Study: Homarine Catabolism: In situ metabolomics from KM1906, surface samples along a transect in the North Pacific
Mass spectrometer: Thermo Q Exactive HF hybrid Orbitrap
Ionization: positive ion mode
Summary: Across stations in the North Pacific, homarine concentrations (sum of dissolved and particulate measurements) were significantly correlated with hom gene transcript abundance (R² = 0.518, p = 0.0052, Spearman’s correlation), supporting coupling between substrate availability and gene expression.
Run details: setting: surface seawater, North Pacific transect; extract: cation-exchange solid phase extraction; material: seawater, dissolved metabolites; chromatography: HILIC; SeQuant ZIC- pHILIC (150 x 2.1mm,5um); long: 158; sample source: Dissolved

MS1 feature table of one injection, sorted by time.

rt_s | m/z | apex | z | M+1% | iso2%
1052 | 220.925 | 4.8e4 | - | - | -
1052 | 300.885 | 3.7e4 | - | - | -
1052 | 477.869 | 2.0e4 | - | - | -
1052 | 120.081 | 1.9e4 | - | - | -
1052 | 242.907 | 1.7e4 | - | - | -
1053 | 120.972 | 2.6e4 | - | - | -
1053 | 70.041 | 2.5e4 | - | - | -
1053 | 182.027 | 1.6e4 | - | - | -
1053 | 124.097 | 1.5e4 | - | - | -
1053 | 211.169 | 1.5e4 | - | - | -
1053 | 107.967 | 1.5e4 | - | - | -
1054 | 234.918 | 5.6e4 | - | - | -
1054 | 186.952 | 2.5e4 | - | - | -
1054 | 378.862 | 1.8e4 | - | - | -
1054 | 274.910 | 1.8e4 | - | - | -
1054 | 200.968 | 1.7e4 | - | - | -
1055 | 226.053 | 6.4e4 | - | - | -
1055 | 186.944 | 2.8e4 | - | - | -
1055 | 210.930 | 1.5e4 | - | - | -
1055 | 373.949 | 1.5e4 | - | - | -
1056 | 136.950 | 3.9e4 | - | - | -
1056 | 233.122 | 1.7e4 | - | - | -
1056 | 338.870 | 1.7e4 | - | - | -
1057 | 215.164 | 2.1e4 | - | - | -
1057 | 127.087 | 2.0e4 | - | - | -
1057 | 421.873 | 2.0e4 | - | - | -
1057 | 123.081 | 1.5e4 | - | - | -
1058 | 199.054 | 3.4e4 | - | - | -
1058 | 230.916 | 2.1e4 | - | - | -
1058 | 452.881 | 2.0e4 | - | - | -
1058 | 164.971 | 1.6e4 | - | - | -
1058 | 88.087 | 1.5e4 | - | - | -
1058 | 166.050 | 1.5e4 | - | - | -
1058 | 252.144 | 1.4e4 | - | - | -
1059 | 209.154 | 1.9e4 | - | - | -
1059 | 130.065 | 1.5e4 | - | - | -
1060 | 213.278 | 1.9e4 | - | - | -
1060 | 153.127 | 1.5e4 | - | - | -
1060 | 211.062 | 1.4e4 | - | - | -
1061 | 77.039 | 4.2e4 | - | - | -
1061 | 384.829 | 4.0e4 | - | - | -
1061 | 662.769 | 2.6e4 | - | - | -
1061 | 138.066 | 2.2e4 | - | - | -
1061 | 261.143 | 2.0e4 | - | - | -
1061 | 212.165 | 1.8e4 | - | - | -
1061 | 229.199 | 1.8e4 | - | - | -
1061 | 125.107 | 1.6e4 | - | - | -
1061 | 212.212 | 1.6e4 | - | - | -
1061 | 72.045 | 1.5e4 | - | - | -
1061 | 84.058 | 1.5e4 | - | - | -
1061 | 164.107 | 1.4e4 | - | - | -
1062 | 328.834 | 7.1e4 | - | - | -
1062 | 119.086 | 1.8e4 | - | - | -
1062 | 100.051 | 1.5e4 | - | - | -
1063 | 112.051 | 5.5e4 | - | - | -
1063 | 322.826 | 3.2e4 | - | - | -
1063 | 363.844 | 2.8e4 | - | - | -
1063 | 584.791 | 2.8e4 | - | - | -
1063 | 480.818 | 2.8e4 | - | - | -
1063 | 520.355 | 2.6e4 | - | - | -
1063 | 539.843 | 2.4e4 | - | - | -
1063 | 170.118 | 2.0e4 | - | - | -
1063 | 234.115 | 1.7e4 | - | - | -
1063 | 241.003 | 1.6e4 | - | - | -
1063 | 232.114 | 1.6e4 | - | - | -
1063 | 208.127 | 1.5e4 | - | - | -
1064 | 300.844 | 6.1e4 | - | - | -
1064 | 522.817 | 2.3e4 | - | - | -
1064 | 425.856 | 2.1e4 | - | - | -
1064 | 89.060 | 1.9e4 | - | - | -
1064 | 590.715 | 1.8e4 | - | - | -
1064 | 286.874 | 1.7e4 | - | - | -
1064 | 635.831 | 1.7e4 | - | - | -
1064 | 344.808 | 1.5e4 | - | - | -
1064 | 217.107 | 4.6e4 | - | - | -
1064 | 344.929 | 2.8e4 | - | - | -
1064 | 352.937 | 2.3e4 | - | - | -
1064 | 151.097 | 2.1e4 | - | - | -
1064 | 157.122 | 2.0e4 | - | - | -
1064 | 325.885 | 2.0e4 | - | - | -
1064 | 540.741 | 2.0e4 | - | - | -
1064 | 303.903 | 1.9e4 | - | - | -
1064 | 111.117 | 1.9e4 | - | - | -
1064 | 574.825 | 1.9e4 | - | - | -
1064 | 142.086 | 1.6e4 | - | - | -
1065 | 382.888 | 4.9e4 | - | - | -
1065 | 298.959 | 3.5e4 | - | - | -
1065 | 562.809 | 2.8e4 | - | - | -
1065 | 366.911 | 2.5e4 | - | - | -
1065 | 579.780 | 2.3e4 | - | - | -
1065 | 101.035 | 2.0e4 | - | - | -
1065 | 337.890 | 1.9e4 | - | - | -
1065 | 531.885 | 1.7e4 | - | - | -
1065 | 591.810 | 1.7e4 | - | - | -
1065 | 192.138 | 1.7e4 | - | - | -
1065 | 173.081 | 1.6e4 | - | - | -
1065 | 276.964 | 1.6e4 | - | - | -
1065 | 354.051 | 1.6e4 | - | - | -
1065 | 557.762 | 1.4e4 | - | - | -
1066 | 285.964 | 6.8e4 | - | - | -
1066 | 602.746 | 4.1e4 | 1 | 47 | -
1066 | 542.890 | 4.1e4 | - | - | -
1066 | 788.810 | 3.4e4 | - | - | -
1066 | 60.058 | 3.3e4 | - | - | -
1066 | 439.884 | 1.9e4 | - | - | -
1066 | 521.818 | 1.8e4 | - | - | -
1066 | 138.091 | 1.7e4 | - | - | -
1066 | 247.091 | 1.7e4 | - | - | -
1066 | 195.122 | 1.6e4 | - | - | -
1066 | 423.915 | 1.6e4 | - | - | -
1067 | 793.766 | 6.5e4 | - | - | -
1067 | 597.791 | 6.1e4 | - | - | -
1067 | 278.862 | 5.7e4 | - | - | -
1067 | 264.893 | 4.5e4 | - | - | -
1067 | 516.863 | 4.1e4 | - | - | -
1067 | 771.784 | 3.9e4 | - | - | -
1067 | 319.880 | 3.4e4 | - | - | -
1067 | 759.712 | 2.7e4 | - | - | -
1067 | 569.827 | 2.7e4 | - | - | -
1067 | 535.781 | 2.3e4 | - | - | -
1067 | 581.761 | 2.3e4 | - | - | -
1067 | 808.632 | 2.3e4 | - | - | -
1067 | 185.154 | 2.1e4 | - | - | -
1067 | 195.088 | 2.0e4 | - | - | -
1067 | 340.268 | 2.0e4 | - | - | -
1067 | 214.905 | 1.9e4 | - | - | -
1067 | 365.951 | 1.8e4 | - | - | -
1067 | 197.153 | 1.8e4 | - | - | -
1067 | 576.805 | 1.7e4 | - | - | -
1067 | 178.123 | 1.7e4 | - | - | -
1068 | 754.758 | 5.2e4 | - | - | -
1068 | 547.845 | 4.0e4 | - | - | -
1068 | 803.676 | 3.8e4 | - | - | -
1068 | 786.650 | 2.4e4 | - | - | -
1068 | 517.862 | 2.4e4 | - | - | -
1068 | 109.065 | 2.2e4 | - | - | -
1068 | 302.990 | 1.9e4 | - | - | -
1068 | 251.985 | 1.8e4 | - | - | -
1068 | 384.403 | 1.6e4 | - | - | -
1068 | 227.201 | 1.5e4 | - | - | -
1069 | 568.734 | 5.6e4 | - | - | -
1069 | 781.695 | 5.0e4 | - | - | -
1069 | 798.721 | 4.2e4 | - | - | -
1069 | 592.836 | 3.7e4 | - | - | -
1069 | 624.728 | 3.0e4 | - | - | -
1069 | 258.930 | 2.4e4 | - | - | -
1069 | 562.721 | 2.0e4 | - | - | -
1070 | 227.260 | 2.3e4 | - | - | -
1070 | 495.849 | 1.8e4 | - | - | -
1070 | 233.123 | 1.7e4 | - | - | -
1070 | 157.086 | 1.6e4 | - | - | -
1070 | 158.118 | 1.6e4 | - | - | -
1070 | 124.041 | 1.5e4 | - | - | -
1071 | 77.039 | 4.1e4 | - | - | -
1071 | 198.149 | 2.0e4 | - | - | -
1071 | 108.045 | 1.6e4 | - | - | -
1072 | 490.893 | 2.1e4 | - | - | -
1072 | 100.040 | 2.0e4 | - | - | -
1072 | 544.798 | 1.9e4 | - | - | -
1072 | 216.159 | 1.6e4 | - | - | -
1073 | 179.064 | 1.7e4 | - | - | -
1073 | 126.091 | 1.5e4 | - | - | -
1074 | 341.862 | 3.8e4 | - | - | -
1074 | 149.117 | 2.0e4 | - | - | -
1074 | 88.022 | 1.9e4 | - | - | -
1074 | 289.248 | 1.4e4 | - | - | -
1075 | 640.786 | 3.0e4 | - | - | -
1075 | 369.861 | 2.4e4 | - | - | -
1076 | 357.892 | 2.7e4 | - | - | -
1076 | 72.045 | 1.5e4 | - | - | -
1076 | 93.041 | 1.5e4 | - | - | -
1078 | 261.121 | 1.8e4 | - | - | -
1078 | 393.958 | 1.7e4 | - | - | -
1079 | 103.051 | 1.5e4 | - | - | -
1081 | 392.960 | 2.3e4 | - | - | -
1081 | 266.915 | 1.6e4 | - | - | -
1081 | 202.180 | 1.4e4 | - | - | -
1082 | 362.928 | 1.9e4 | - | - | -
1083 | 128.082 | 1.4e4 | - | - | -
1085 | 398.913 | 2.3e4 | - | - | -
1085 | 227.259 | 1.7e4 | - | - | -
1086 | 197.154 | 1.7e4 | - | - | -
1086 | 123.081 | 1.6e4 | - | - | -
1086 | 340.268 | 1.5e4 | - | - | -
1087 | 60.058 | 3.2e4 | - | - | -
1087 | 440.906 | 1.9e4 | - | - | -
1087 | 381.880 | 1.7e4 | - | - | -
1088 | 335.978 | 2.0e4 | - | - | -
1088 | 124.041 | 1.7e4 | - | - | -
1089 | 600.849 | 1.4e4 | - | - | -
1089 | 111.044 | 1.4e4 | - | - | -
1090 | 193.002 | 2.5e4 | - | - | -
1090 | 195.122 | 1.5e4 | - | - | -
1091 | 211.062 | 1.8e4 | - | - | -
1091 | 211.169 | 1.6e4 | - | - | -
1091 | 476.891 | 1.5e4 | - | - | -
1091 | 137.057 | 2.1e4 | - | - | -
1091 | 159.022 | 1.8e4 | - | - | -
1091 | 500.890 | 1.8e4 | - | - | -
1091 | 578.867 | 1.5e4 | - | - | -
1091 | 214.905 | 1.5e4 | - | - | -
1092 | 113.046 | 1.9e4 | - | - | -
1092 | 170.118 | 1.7e4 | - | - | -
1093 | 97.051 | 1.7e4 | - | - | -
1093 | 153.127 | 1.6e4 | - | - | -
1094 | 127.087 | 1.6e4 | - | - | -
1094 | 140.107 | 1.6e4 | - | - | -
1094 | 334.090 | 1.6e4 | - | - | -
1094 | 107.061 | 1.5e4 | - | - | -
1096 | 464.796 | 1.6e4 | - | - | -
1096 | 126.091 | 1.4e4 | - | - | -
1097 | 462.854 | 1.5e4 | - | - | -
1098 | 77.039 | 3.7e4 | - | - | -
1098 | 105.070 | 1.8e4 | - | - | -
1098 | 387.912 | 1.8e4 | - | - | -
1098 | 420.832 | 1.7e4 | - | - | -
1098 | 164.107 | 1.5e4 | - | - | -
1098 | 173.081 | 1.5e4 | - | - | -
1099 | 430.783 | 1.7e4 | - | - | -
1099 | 166.064 | 1.5e4 | - | - | -
1099 | 339.903 | 1.5e4 | - | - | -
1100 | 408.800 | 3.7e4 | - | - | -
1100 | 108.045 | 2.0e4 | - | - | -
1100 | 265.177 | 1.9e4 | - | - | -
1100 | 150.091 | 1.7e4 | - | - | -
1100 | 188.948 | 1.6e4 | - | - | -
1100 | 399.846 | 1.4e4 | - | - | -
1101 | 84.045 | 1.6e4 | - | - | -
1102 | 442.814 | 1.8e4 | - | - | -
1102 | 295.973 | 1.5e4 | - | - | -
1104 | 104.107 | 1.9e4 | - | - | -
1104 | 135.117 | 1.5e4 | - | - | -
1105 | 224.100 | 1.6e4 | - | - | -
1106 | 77.039 | 4.1e4 | - | - | -
1106 | 99.045 | 1.8e4 | - | - | -
1108 | 127.112 | 1.8e4 | - | - | -
1109 | 124.041 | 1.7e4 | - | - | -
1110 | 137.096 | 1.4e4 | - | - | -
1111 | 164.971 | 1.8e4 | - | - | -
1111 | 504.861 | 1.6e4 | - | - | -
1111 | 506.853 | 1.5e4 | - | - | -
1112 | 333.056 | 1.7e4 | - | - | -
1112 | 477.869 | 1.4e4 | - | - | -
1113 | 470.938 | 1.6e4 | - | - | -
1113 | 157.086 | 1.4e4 | - | - | -
1114 | 522.872 | 2.0e4 | - | - | -
1114 | 383.877 | 1.6e4 | - | - | -
1115 | 175.119 | 2.4e4 | - | - | -
1115 | 214.984 | 2.1e4 | - | - | -
1115 | 420.332 | 1.8e4 | - | - | -
1116 | 397.915 | 3.4e4 | - | - | -
1116 | 229.199 | 1.7e4 | - | - | -
1116 | 213.278 | 1.6e4 | - | - | -
1116 | 197.154 | 1.6e4 | - | - | -
1117 | 600.849 | 1.7e4 | - | - | -
1118 | 182.027 | 1.6e4 | - | - | -
1121 | 159.149 | 1.8e4 | - | - | -
1121 | 373.948 | 1.6e4 | - | - | -
1121 | 210.930 | 1.4e4 | - | - | -
1122 | 77.039 | 4.2e4 | - | - | -
1122 | 125.107 | 1.6e4 | - | - | -
1122 | 380.898 | 1.5e4 | - | - | -
1122 | 207.018 | 2.2e4 | - | - | -
1123 | 230.175 | 1.8e4 | - | - | -
1124 | 473.897 | 2.0e4 | - | - | -
1124 | 93.041 | 1.6e4 | - | - | -
1124 | 266.915 | 1.5e4 | - | - | -
1125 | 124.041 | 2.0e4 | - | - | -
1128 | 165.068 | 1.7e4 | - | - | -
1128 | 250.892 | 1.5e4 | - | - | -
1128 | 195.088 | 1.4e4 | - | - | -
1128 | 84.058 | 1.4e4 | - | - | -
1129 | 141.051 | 4.9e4 | - | - | -
1129 | 212.212 | 1.5e4 | - | - | -
1129 | 416.862 | 1.5e4 | - | - | -
1129 | 357.973 | 1.5e4 | - | - | -
1129 | 63.064 | 1.4e4 | - | - | -
1130 | 128.082 | 1.4e4 | - | - | -
1131 | 323.910 | 1.9e4 | - | - | -
1132 | 335.978 | 1.9e4 | - | - | -
1132 | 130.065 | 1.4e4 | - | - | -
1134 | 334.090 | 1.6e4 | - | - | -
1135 | 209.154 | 1.8e4 | - | - | -
1137 | 469.938 | 3.5e4 | - | - | -
1137 | 172.116 | 1.5e4 | - | - | -
1137 | 552.871 | 2.0e4 | - | - | -
1137 | 227.262 | 1.7e4 | - | - | -
1138 | 303.903 | 1.7e4 | - | - | -
1139 | 60.058 | 2.7e4 | - | - | -
1139 | 124.041 | 1.7e4 | - | - | -
1139 | 117.066 | 1.5e4 | - | - | -
1141 | 398.913 | 2.1e4 | - | - | -
1141 | 215.164 | 2.0e4 | - | - | -
1141 | 276.921 | 1.4e4 | - | - | -
1143 | 132.102 | 6.6e4 | - | - | -
1143 | 103.087 | 2.8e4 | - | - | -
1145 | 119.086 | 1.6e4 | - | - | -
1146 | 475.893 | 2.3e4 | - | - | -
1146 | 582.839 | 1.9e4 | - | - | -
1146 | 176.962 | 1.7e4 | - | - | -
1146 | 197.154 | 1.6e4 | - | - | -
1147 | 480.858 | 1.6e4 | - | - | -
1148 | 261.143 | 2.1e4 | - | - | -
1148 | 135.067 | 1.6e4 | - | - | -
1148 | 211.062 | 1.5e4 | - | - | -
1148 | 476.891 | 1.5e4 | - | - | -
1148 | 159.022 | 1.5e4 | - | - | -
1148 | 97.051 | 1.4e4 | - | - | -
1148 | 93.045 | 1.4e4 | - | - | -
1149 | 124.041 | 1.6e4 | - | - | -
1149 | 84.045 | 1.5e4 | - | - | -
1150 | 77.039 | 4.1e4 | - | - | -
1150 | 144.081 | 1.7e4 | - | - | -
1150 | 107.061 | 1.5e4 | - | - | -
1152 | 195.122 | 2.0e4 | - | - | -
1153 | 298.902 | 1.9e4 | - | - | -
1153 | 111.117 | 1.8e4 | - | - | -
1153 | 232.114 | 1.8e4 | - | - | -
1154 | 266.915 | 1.6e4 | - | - | -
1154 | 172.097 | 1.4e4 | - | - | -
1155 | 213.077 | 1.6e4 | - | - | -
1156 | 380.898 | 1.6e4 | - | - | -
1157 | 165.091 | 1.5e4 | - | - | -
1158 | 438.843 | 1.8e4 | - | - | -
1159 | 168.123 | 1.4e4 | - | - | -
1160 | 447.347 | 1.5e4 | - | - | -
1161 | 100.051 | 1.8e4 | - | - | -
1163 | 440.906 | 2.1e4 | - | - | -
1163 | 104.107 | 1.6e4 | - | - | -
1163 | 138.091 | 1.4e4 | - | - | -
1164 | 124.041 | 1.9e4 | - | - | -
1165 | 214.180 | 1.5e4 | - | - | -
1165 | 108.045 | 1.4e4 | - | - | -
1166 | 211.169 | 1.8e4 | - | - | -
1166 | 311.945 | 1.6e4 | - | - | -
1166 | 370.982 | 1.6e4 | - | - | -
1167 | 77.039 | 4.6e4 | - | - | -
1167 | 73.077 | 2.6e4 | - | - | -
1167 | 218.984 | 2.0e4 | - | - | -
1167 | 166.050 | 1.7e4 | - | - | -
1167 | 421.873 | 1.5e4 | - | - | -
1167 | 416.862 | 1.4e4 | - | - | -
1167 | 109.076 | 1.7e4 | - | - | -
1167 | 126.091 | 1.6e4 | - | - | -
1170 | 229.199 | 1.7e4 | - | - | -
1170 | 142.086 | 1.4e4 | - | - | -
1171 | 438.843 | 1.7e4 | - | - | -
1171 | 480.859 | 1.6e4 | - | - | -
1173 | 435.951 | 1.6e4 | - | - | -
1174 | 340.866 | 1.5e4 | - | - | -
1177 | 297.960 | 2.0e4 | - | - | -
1177 | 72.045 | 1.5e4 | - | - | -
1178 | 135.067 | 1.5e4 | - | - | -
1179 | 178.123 | 1.8e4 | - | - | -
1179 | 124.041 | 1.6e4 | - | - | -
1179 | 216.159 | 1.5e4 | - | - | -
1179 | 97.051 | 1.5e4 | - | - | -
1180 | 300.928 | 2.4e4 | - | - | -
1180 | 240.142 | 1.8e4 | - | - | -
1180 | 86.097 | 1.6e4 | - | - | -
1181 | 303.903 | 1.8e4 | - | - | -
1181 | 373.947 | 1.6e4 | - | - | -
1181 | 108.045 | 1.5e4 | - | - | -
1182 | 153.127 | 2.0e4 | - | - | -
1182 | 340.268 | 1.6e4 | - | - | -
1182 | 322.867 | 1.6e4 | - | - | -
1182 | 157.086 | 1.5e4 | - | - | -
1182 | 77.039 | 4.5e4 | - | - | -
1182 | 179.064 | 1.8e4 | - | - | -
1183 | 137.096 | 1.5e4 | - | - | -
1183 | 172.097 | 1.4e4 | - | - | -
1184 | 480.858 | 1.6e4 | - | - | -
1184 | 178.036 | 1.5e4 | - | - | -
1185 | 226.936 | 1.8e4 | - | - | -
1185 | 105.070 | 1.4e4 | - | - | -
1186 | 323.910 | 2.0e4 | - | - | -
1186 | 184.920 | 1.7e4 | - | - | -
1186 | 380.898 | 1.6e4 | - | - | -
1187 | 312.040 | 1.5e4 | - | - | -
1187 | 89.060 | 1.4e4 | - | - | -
1188 | 124.041 | 2.0e4 | - | - | -
1188 | 150.091 | 1.6e4 | - | - | -
1188 | 230.140 | 1.6e4 | - | - | -
1189 | 70.041 | 1.7e4 | - | - | -
1189 | 379.901 | 1.5e4 | - | - | -
1190 | 340.267 | 1.8e4 | - | - | -
1191 | 124.041 | 1.6e4 | - | - | -
1192 | 213.077 | 1.5e4 | - | - | -
1192 | 119.062 | 1.4e4 | - | - | -
1194 | 214.905 | 1.5e4 | - | - | -
1195 | 423.869 | 1.5e4 | - | - | -
1195 | 195.138 | 1.4e4 | - | - | -
1196 | 173.081 | 1.7e4 | - | - | -
1196 | 228.105 | 1.8e4 | - | - | -
1196 | 462.147 | 1.7e4 | - | - | -
1196 | 138.091 | 1.7e4 | - | - | -
1196 | 197.154 | 1.7e4 | - | - | -
1197 | 176.962 | 2.0e4 | - | - | -
1197 | 560.814 | 1.6e4 | - | - | -
1197 | 211.169 | 1.5e4 | - | - | -
